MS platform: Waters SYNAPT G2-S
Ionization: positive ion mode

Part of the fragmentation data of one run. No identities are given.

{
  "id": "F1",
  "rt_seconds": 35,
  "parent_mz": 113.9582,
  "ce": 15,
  "mz": [57.1080],
  "intensity": [9999]
}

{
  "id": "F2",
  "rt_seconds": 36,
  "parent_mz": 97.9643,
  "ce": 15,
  "mz": [78.9824, 78.8448, 72.0611, 64.2233],
  "intensity": [5390, 3676, 3676, 9999]
}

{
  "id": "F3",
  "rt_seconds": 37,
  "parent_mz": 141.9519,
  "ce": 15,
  "mz": [72.2234],
  "intensity": [9999]
}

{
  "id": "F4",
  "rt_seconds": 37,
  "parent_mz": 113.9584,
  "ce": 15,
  "mz": [91.0658, 80.2944, 63.6440],
  "intensity": [8866, 9999, 8417]
}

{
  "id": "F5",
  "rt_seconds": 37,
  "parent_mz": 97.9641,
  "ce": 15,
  "mz": [50.8244],
  "intensity": [9999]
}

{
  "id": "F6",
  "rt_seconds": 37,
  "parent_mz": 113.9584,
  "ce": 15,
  "mz": [89.6469],
  "intensity": [9999]
}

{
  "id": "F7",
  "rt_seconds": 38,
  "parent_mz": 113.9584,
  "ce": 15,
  "mz": [109.7069, 109.0577, 94.7188, 72.9329, 56.3297],
  "intensity": [6386, 9999, 7787, 6489, 5190]
}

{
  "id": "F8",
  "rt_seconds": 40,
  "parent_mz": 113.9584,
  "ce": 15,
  "mz": [97.5226, 86.2075, 80.2894, 75.9169, 65.0248, 61.2023, 56.7961],
  "intensity": [8056, 4165, 8056, 4165, 5556, 9999, 4445]
}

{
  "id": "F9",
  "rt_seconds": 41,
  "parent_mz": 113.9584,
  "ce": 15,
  "mz": [73.7046, 52.6289],
  "intensity": [9999, 6713]
}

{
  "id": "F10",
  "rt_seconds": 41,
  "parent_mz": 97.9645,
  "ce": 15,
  "mz": [62.2545],
  "intensity": [9999]
}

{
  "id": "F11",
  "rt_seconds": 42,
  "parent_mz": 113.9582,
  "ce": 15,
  "mz": [108.2286, 107.8639, 103.2520, 72.9336, 65.9636, 65.1990, 60.8345],
  "intensity": [5639, 4614, 4614, 9999, 5092, 7177, 3845]
}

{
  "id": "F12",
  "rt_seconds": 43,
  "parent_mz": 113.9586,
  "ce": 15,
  "mz": [100.1018, 92.7363, 79.2298, 78.7936, 67.9036, 56.2671],
  "intensity": [7114, 9047, 4284, 6191, 7616, 9999]
}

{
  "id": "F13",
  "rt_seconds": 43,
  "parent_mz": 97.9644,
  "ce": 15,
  "mz": [88.0691, 76.9951, 61.0956, 50.7592],
  "intensity": [9999, 7035, 7319, 5556]
}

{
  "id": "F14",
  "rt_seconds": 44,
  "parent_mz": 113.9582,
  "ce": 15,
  "mz": [86.0926],
  "intensity": [9999]
}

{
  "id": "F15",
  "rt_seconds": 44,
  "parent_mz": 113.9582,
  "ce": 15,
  "mz": [55.6568],
  "intensity": [9999]
}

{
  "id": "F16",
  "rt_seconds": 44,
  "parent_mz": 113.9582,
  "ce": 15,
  "mz": [102.1523, 88.8407, 80.7967],
  "intensity": [9999, 8481, 9086]
}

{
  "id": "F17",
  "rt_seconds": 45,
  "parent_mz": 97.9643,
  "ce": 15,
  "mz": [62.9609],
  "intensity": [9999]
}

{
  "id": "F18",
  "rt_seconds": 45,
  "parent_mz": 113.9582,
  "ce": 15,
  "mz": [113.9594],
  "intensity": [9999]
}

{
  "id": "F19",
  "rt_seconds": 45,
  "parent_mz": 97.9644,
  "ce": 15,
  "mz": [93.5084, 88.0171, 58.6782, 55.6355],
  "intensity": [9999, 2917, 2084, 2856]
}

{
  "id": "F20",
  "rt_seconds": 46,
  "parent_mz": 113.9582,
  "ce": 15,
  "mz": [113.9582],
  "intensity": [9999]
}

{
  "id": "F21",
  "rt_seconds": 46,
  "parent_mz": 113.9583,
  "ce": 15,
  "mz": [93.8078, 74.5513],
  "intensity": [9999, 7338]
}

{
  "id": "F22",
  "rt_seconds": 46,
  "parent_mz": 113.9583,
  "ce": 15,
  "mz": [72.9343, 52.4987],
  "intensity": [914, 9999]
}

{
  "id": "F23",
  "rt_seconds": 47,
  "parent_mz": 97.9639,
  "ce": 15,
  "mz": [92.7021, 92.5489],
  "intensity": [785, 9999]
}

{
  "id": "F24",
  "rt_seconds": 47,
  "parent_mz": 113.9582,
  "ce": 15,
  "mz": [109.0469, 86.0504, 59.1334, 51.7195],
  "intensity": [7997, 9999, 6991, 6181]
}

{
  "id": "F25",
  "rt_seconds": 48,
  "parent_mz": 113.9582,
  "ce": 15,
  "mz": [95.0610],
  "intensity": [9999]
}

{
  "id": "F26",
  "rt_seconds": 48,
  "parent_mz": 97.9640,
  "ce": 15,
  "mz": [91.0929, 90.2867, 67.6643, 59.8053, 58.1473],
  "intensity": [9999, 4545, 4318, 3410, 5912]
}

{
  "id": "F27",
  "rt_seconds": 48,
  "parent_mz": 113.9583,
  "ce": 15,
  "mz": [79.6956],
  "intensity": [9999]
}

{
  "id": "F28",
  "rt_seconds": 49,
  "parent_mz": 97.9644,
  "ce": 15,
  "mz": [83.4765, 82.7377, 80.1118, 79.0839, 74.1722, 66.0663, 65.8270, 57.1421],
  "intensity": [6498, 3750, 4248, 3999, 9242, 3750, 8466, 9999]
}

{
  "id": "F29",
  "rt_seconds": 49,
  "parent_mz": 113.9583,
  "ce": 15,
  "mz": [101.3672],
  "intensity": [9999]
}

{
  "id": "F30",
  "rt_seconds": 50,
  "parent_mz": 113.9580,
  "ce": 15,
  "mz": [107.2607, 96.0513],
  "intensity": [4721, 9999]
}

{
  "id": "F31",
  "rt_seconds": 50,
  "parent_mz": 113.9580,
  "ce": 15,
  "mz": [50.1751],
  "intensity": [9999]
}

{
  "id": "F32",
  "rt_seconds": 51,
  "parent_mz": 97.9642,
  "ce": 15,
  "mz": [88.3336],
  "intensity": [9999]
}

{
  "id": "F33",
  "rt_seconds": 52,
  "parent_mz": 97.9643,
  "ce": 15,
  "mz": [96.2916, 64.2607, 54.3016, 50.7444],
  "intensity": [9999, 6523, 8261, 9999]
}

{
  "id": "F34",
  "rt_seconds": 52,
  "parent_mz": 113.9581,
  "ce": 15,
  "mz": [91.5525],
  "intensity": [9999]
}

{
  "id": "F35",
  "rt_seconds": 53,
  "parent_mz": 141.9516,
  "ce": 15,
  "mz": [125.2652],
  "intensity": [9999]
}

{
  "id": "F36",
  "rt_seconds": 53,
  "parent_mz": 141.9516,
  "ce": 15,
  "mz": [128.0563, 104.0046],
  "intensity": [3513, 9999]
}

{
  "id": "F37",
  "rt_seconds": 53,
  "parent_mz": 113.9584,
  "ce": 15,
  "mz": [107.6245, 101.4137, 82.0559, 66.3656, 54.9627, 53.0795],
  "intensity": [2937, 1836, 1285, 9999, 1913, 2478]
}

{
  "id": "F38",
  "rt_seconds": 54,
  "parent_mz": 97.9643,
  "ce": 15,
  "mz": [81.6847, 73.4591, 59.7022, 58.4785, 50.9419],
  "intensity": [9999, 5136, 4052, 5405, 4052]
}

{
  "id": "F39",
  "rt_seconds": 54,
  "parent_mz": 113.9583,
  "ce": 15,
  "mz": [73.0346],
  "intensity": [9999]
}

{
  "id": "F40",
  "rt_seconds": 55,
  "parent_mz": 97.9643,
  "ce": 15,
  "mz": [83.7364],
  "intensity": [9999]
}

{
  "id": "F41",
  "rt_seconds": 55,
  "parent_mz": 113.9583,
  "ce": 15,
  "mz": [72.9348, 56.0307],
  "intensity": [1372, 9999]
}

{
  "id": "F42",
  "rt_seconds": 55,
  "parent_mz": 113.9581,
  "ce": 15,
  "mz": [99.8826, 86.6443, 78.8102, 76.7674, 74.8715, 68.9386, 66.5249, 66.2521],
  "intensity": [2712, 3391, 9999, 2712, 3051, 3051, 3559, 2544]
}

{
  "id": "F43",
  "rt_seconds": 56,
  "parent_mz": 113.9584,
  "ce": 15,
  "mz": [86.7692, 69.5524, 68.2521, 66.9024, 64.9490, 64.7472, 57.8755],
  "intensity": [3479, 4782, 3479, 9999, 4130, 3479, 3913]
}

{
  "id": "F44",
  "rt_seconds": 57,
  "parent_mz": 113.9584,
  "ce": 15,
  "mz": [97.4220, 88.5032, 71.0026, 53.8199, 53.0164],
  "intensity": [2741, 2580, 9999, 4677, 7743]
}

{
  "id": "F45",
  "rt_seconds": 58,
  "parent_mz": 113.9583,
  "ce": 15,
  "mz": [73.9919, 66.8630, 59.1200],
  "intensity": [9999, 9882, 9193]
}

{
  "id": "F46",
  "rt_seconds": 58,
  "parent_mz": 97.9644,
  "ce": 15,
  "mz": [85.6966, 53.9133],
  "intensity": [9999, 3720]
}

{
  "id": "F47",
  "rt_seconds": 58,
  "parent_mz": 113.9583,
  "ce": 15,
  "mz": [91.0512],
  "intensity": [9999]
}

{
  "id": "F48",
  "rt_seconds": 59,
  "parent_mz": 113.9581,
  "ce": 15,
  "mz": [76.5917, 59.7664],
  "intensity": [9999, 4687]
}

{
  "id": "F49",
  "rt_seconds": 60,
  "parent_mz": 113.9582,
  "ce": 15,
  "mz": [100.5851, 85.6746, 81.1652, 61.4352, 56.7753, 52.8194],
  "intensity": [7997, 8500, 8500, 9999, 7499, 9501]
}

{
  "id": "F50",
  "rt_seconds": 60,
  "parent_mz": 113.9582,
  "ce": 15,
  "mz": [80.7070],
  "intensity": [9999]
}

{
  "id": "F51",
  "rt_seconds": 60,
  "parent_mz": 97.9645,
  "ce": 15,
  "mz": [77.4341, 53.6069],
  "intensity": [9999, 7895]
}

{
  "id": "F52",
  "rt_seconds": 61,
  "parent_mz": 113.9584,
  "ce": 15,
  "mz": [72.9345],
  "intensity": [9999]
}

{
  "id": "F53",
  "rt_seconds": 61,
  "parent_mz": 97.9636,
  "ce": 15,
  "mz": [90.7326, 79.1598, 69.0934, 57.4258],
  "intensity": [4099, 2295, 4753, 9999]
}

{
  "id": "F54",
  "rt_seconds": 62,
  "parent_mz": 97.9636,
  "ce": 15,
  "mz": [82.7752, 75.5178],
  "intensity": [9999, 4379]
}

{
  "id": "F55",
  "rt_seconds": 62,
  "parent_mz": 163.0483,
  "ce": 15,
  "mz": [147.0120, 146.8647, 124.9541, 103.9661, 82.0134, 52.0748],
  "intensity": [3178, 3064, 4194, 2258, 9999, 2741]
}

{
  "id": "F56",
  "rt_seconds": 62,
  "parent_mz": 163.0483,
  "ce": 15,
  "mz": [146.0596, 107.0437, 65.3997],
  "intensity": [6479, 8964, 9999]
}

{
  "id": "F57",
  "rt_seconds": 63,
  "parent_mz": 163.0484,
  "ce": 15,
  "mz": [147.0534, 120.1208, 108.9947, 103.9059, 84.9568, 76.9595],
  "intensity": [4399, 6201, 6201, 3601, 5200, 9999]
}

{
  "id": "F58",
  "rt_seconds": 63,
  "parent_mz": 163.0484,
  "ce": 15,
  "mz": [155.0857, 124.0616, 88.6030, 64.1229, 61.7929],
  "intensity": [5615, 7182, 4253, 9486, 9999]
}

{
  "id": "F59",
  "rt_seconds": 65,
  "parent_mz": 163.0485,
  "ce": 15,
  "mz": [84.9940, 82.0350],
  "intensity": [3684, 9999]
}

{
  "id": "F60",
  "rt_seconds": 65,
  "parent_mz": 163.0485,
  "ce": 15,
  "mz": [84.9563],
  "intensity": [9999]
}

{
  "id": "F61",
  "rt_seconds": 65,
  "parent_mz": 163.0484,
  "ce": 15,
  "mz": [147.4788, 139.4027, 129.5838, 105.2679, 98.7658, 97.8729, 97.0057, 81.7700, 80.3116, 79.8018, 77.6974, 68.8344, 57.1801, 53.3737],
  "intensity": [4235, 3050, 5761, 2543, 3390, 4576, 4005, 7799, 3219, 3032, 6780, 3219, 6609, 9999]
}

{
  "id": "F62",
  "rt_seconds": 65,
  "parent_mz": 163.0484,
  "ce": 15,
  "mz": [93.0666, 90.3839, 88.4986, 84.9531],
  "intensity": [4133, 5732, 9999, 3332]
}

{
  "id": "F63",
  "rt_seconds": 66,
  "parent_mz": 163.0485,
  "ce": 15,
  "mz": [147.9436, 138.8871, 134.9937, 128.9106, 79.0771, 77.0359, 77.0325, 60.0140],
  "intensity": [6020, 1612, 9999, 4838, 3225, 2705, 1248, 6020]
}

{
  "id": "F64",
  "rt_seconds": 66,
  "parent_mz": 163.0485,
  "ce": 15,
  "mz": [141.2399, 117.3367, 57.9195],
  "intensity": [6904, 9999, 3811]
}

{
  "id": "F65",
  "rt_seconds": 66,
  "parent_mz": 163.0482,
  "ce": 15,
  "mz": [133.9216, 133.8286, 84.9570, 69.0917, 62.9391, 51.0277],
  "intensity": [9999, 5405, 5136, 5405, 8378, 9189]
}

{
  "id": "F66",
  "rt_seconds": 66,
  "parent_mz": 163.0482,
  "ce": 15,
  "mz": [101.9613, 90.4319, 80.0140, 72.8999, 63.8164],
  "intensity": [2800, 3601, 4399, 9999, 7402]
}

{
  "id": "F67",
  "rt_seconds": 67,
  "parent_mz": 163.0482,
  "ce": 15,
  "mz": [132.0064, 82.9482, 70.0408, 56.9061],
  "intensity": [7333, 9999, 4665, 7538]
}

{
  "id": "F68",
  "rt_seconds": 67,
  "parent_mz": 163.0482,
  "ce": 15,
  "mz": [161.3328, 133.6962, 124.9519, 98.4516, 97.5503, 89.0808],
  "intensity": [5712, 4523, 4523, 9999, 5478, 3571]
}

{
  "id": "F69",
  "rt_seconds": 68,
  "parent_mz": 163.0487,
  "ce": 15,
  "mz": [147.8107, 142.3293, 125.6220, 88.4004, 79.5033, 69.3376, 66.3939, 61.6057, 51.0014],
  "intensity": [5122, 3786, 8681, 5122, 4602, 7572, 6674, 9999, 4006]
}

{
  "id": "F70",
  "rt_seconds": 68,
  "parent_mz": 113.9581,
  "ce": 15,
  "mz": [99.3884, 96.3991, 88.9344, 84.3165, 70.1405, 67.3300, 52.3731, 50.9123],
  "intensity": [4272, 3420, 2566, 4018, 1943, 9999, 1197, 3249]
}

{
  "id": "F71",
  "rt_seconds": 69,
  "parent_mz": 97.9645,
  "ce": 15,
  "mz": [94.6816, 81.0698, 77.7399, 62.1096, 50.1096],
  "intensity": [6225, 9999, 3735, 7548, 2829]
}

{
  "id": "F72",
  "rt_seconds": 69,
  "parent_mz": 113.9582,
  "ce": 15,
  "mz": [107.5430],
  "intensity": [9999]
}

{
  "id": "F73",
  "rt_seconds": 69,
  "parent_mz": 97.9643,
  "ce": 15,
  "mz": [94.3294, 80.3531, 74.9320, 70.6136, 55.4651],
  "intensity": [7001, 9335, 4668, 9999, 5000]
}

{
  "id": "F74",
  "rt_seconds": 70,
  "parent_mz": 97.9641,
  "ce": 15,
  "mz": [92.7332, 82.0550, 67.0202, 66.8219, 63.8106, 63.5494, 61.0853],
  "intensity": [4409, 6176, 5585, 9999, 9032, 8817, 6469]
}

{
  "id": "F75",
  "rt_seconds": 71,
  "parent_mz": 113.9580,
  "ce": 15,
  "mz": [62.0956],
  "intensity": [9999]
}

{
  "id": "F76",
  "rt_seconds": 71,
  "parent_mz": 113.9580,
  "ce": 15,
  "mz": [72.9324],
  "intensity": [9999]
}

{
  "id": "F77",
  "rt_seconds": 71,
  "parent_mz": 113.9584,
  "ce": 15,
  "mz": [104.8696, 91.5345, 78.0274, 70.2104],
  "intensity": [5277, 9999, 9999, 5277]
}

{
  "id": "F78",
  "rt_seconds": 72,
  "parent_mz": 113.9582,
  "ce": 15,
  "mz": [106.6065, 88.0793, 84.5735, 74.9194, 56.2650, 51.1357, 50.6526],
  "intensity": [3144, 2135, 9999, 5507, 5620, 2023, 2585]
}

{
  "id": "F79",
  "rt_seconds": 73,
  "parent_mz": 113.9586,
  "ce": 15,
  "mz": [63.3975, 61.3847, 56.0082],
  "intensity": [7587, 9999, 7240]
}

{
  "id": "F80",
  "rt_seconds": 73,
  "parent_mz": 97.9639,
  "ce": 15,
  "mz": [67.3394],
  "intensity": [9999]
}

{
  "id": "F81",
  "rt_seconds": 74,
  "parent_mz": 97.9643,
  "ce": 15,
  "mz": [91.4947],
  "intensity": [9999]
}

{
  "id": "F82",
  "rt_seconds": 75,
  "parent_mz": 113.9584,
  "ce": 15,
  "mz": [105.8071, 105.1742, 104.0586, 98.9564, 98.8668, 84.1995, 80.7349, 51.3827],
  "intensity": [2084, 3750, 2500, 3750, 1944, 9999, 3195, 2084]
}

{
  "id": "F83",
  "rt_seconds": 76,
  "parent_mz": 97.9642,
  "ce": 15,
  "mz": [94.7446, 55.4504, 51.5111, 50.3904],
  "intensity": [3864, 5229, 8183, 9999]
}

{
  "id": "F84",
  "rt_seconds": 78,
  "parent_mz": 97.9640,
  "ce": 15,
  "mz": [60.3017],
  "intensity": [9999]
}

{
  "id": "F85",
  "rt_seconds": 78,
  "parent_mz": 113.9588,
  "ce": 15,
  "mz": [105.6664],
  "intensity": [9999]
}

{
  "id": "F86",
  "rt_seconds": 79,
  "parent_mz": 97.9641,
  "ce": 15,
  "mz": [80.2710, 74.3495],
  "intensity": [7582, 9999]
}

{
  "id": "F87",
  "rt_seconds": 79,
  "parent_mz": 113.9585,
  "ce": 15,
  "mz": [105.0755, 74.4976],
  "intensity": [9999, 6171]
}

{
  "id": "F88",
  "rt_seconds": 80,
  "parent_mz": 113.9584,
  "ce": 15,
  "mz": [109.0644, 97.6187, 73.5564, 73.0068, 64.6760],
  "intensity": [9999, 3913, 9345, 3479, 3615]
}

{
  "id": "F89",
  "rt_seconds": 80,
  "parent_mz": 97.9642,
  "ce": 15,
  "mz": [93.9128, 64.0761],
  "intensity": [9999, 5497]
}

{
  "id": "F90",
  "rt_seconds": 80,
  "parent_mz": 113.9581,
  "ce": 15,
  "mz": [99.3204, 95.7165, 68.5423, 67.5062, 65.3041, 61.0273, 58.3680, 52.8971],
  "intensity": [6044, 5512, 2951, 4675, 2756, 9999, 3740, 4084]
}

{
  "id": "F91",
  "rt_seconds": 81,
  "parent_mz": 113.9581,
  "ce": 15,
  "mz": [113.9581],
  "intensity": [9999]
}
